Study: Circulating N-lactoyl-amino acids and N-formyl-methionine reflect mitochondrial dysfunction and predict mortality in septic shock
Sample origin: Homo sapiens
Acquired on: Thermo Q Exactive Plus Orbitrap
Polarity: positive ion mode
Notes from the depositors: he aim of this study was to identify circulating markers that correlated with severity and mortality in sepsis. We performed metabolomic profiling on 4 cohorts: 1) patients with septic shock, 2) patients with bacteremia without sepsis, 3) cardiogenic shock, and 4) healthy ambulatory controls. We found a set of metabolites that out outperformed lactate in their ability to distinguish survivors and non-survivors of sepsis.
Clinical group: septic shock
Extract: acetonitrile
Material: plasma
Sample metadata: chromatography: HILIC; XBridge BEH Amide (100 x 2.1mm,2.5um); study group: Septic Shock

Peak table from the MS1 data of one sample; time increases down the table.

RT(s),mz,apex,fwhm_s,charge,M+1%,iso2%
156,382.258,8.3e4,33,-,-,-
157,158.092,9.1e5,12,-,-,-
157,323.055,5.2e5,30,-,-,-
157,172.040,3.4e5,10,-,-,-
157,388.305,2.7e5,28,1,23,-
157,464.299,2.5e5,22,-,-,-
157,288.119,1.8e5,12,-,-,-
157,621.392,1.7e5,28,2,62,-
157,965.612,1.6e5,34,-,-,-
157,786.251,1.5e5,20,1,60,-
157,170.092,1.3e5,15,-,-,-
157,478.021,1.2e5,26,-,-,-
157,102.066,1.1e5,9,-,-,-
157,140.070,1.1e5,8,-,-,-
157,121.072,1.1e5,9,-,-,-
157,458.035,1.0e5,25,-,-,-
157,247.166,7.0e4,8,-,-,-
157,734.376,6.5e4,16,-,-,-
157,272.168,6.2e4,15,-,-,-
157,166.086,6.0e4,13,-,-,-
157,153.048,5.0e4,19,-,-,-
158,134.081,7.6e5,6,-,-,-
158,146.060,6.1e5,9,-,-,-
158,122.081,4.8e5,36,-,-,-
158,150.058,4.3e5,12,-,-,-
158,312.216,4.1e5,28,1,24,-
158,492.992,2.3e5,27,-,-,-
158,113.071,2.3e5,14,-,-,-
158,560.114,2.1e5,32,-,-,-
158,100.112,2.0e5,60,-,-,-
158,491.165,2.0e5,22,-,-,-
158,510.354,1.8e5,12,-,-,-
158,596.216,1.6e5,15,-,-,-
158,351.120,1.4e5,27,-,-,-
158,434.948,1.4e5,13,-,-,-
158,517.301,1.1e5,33,-,-,-
158,247.063,1.0e5,8,-,-,-
158,347.160,1.0e5,27,-,-,-
158,540.365,9.8e4,23,-,-,-
158,316.141,9.7e4,19,-,-,-
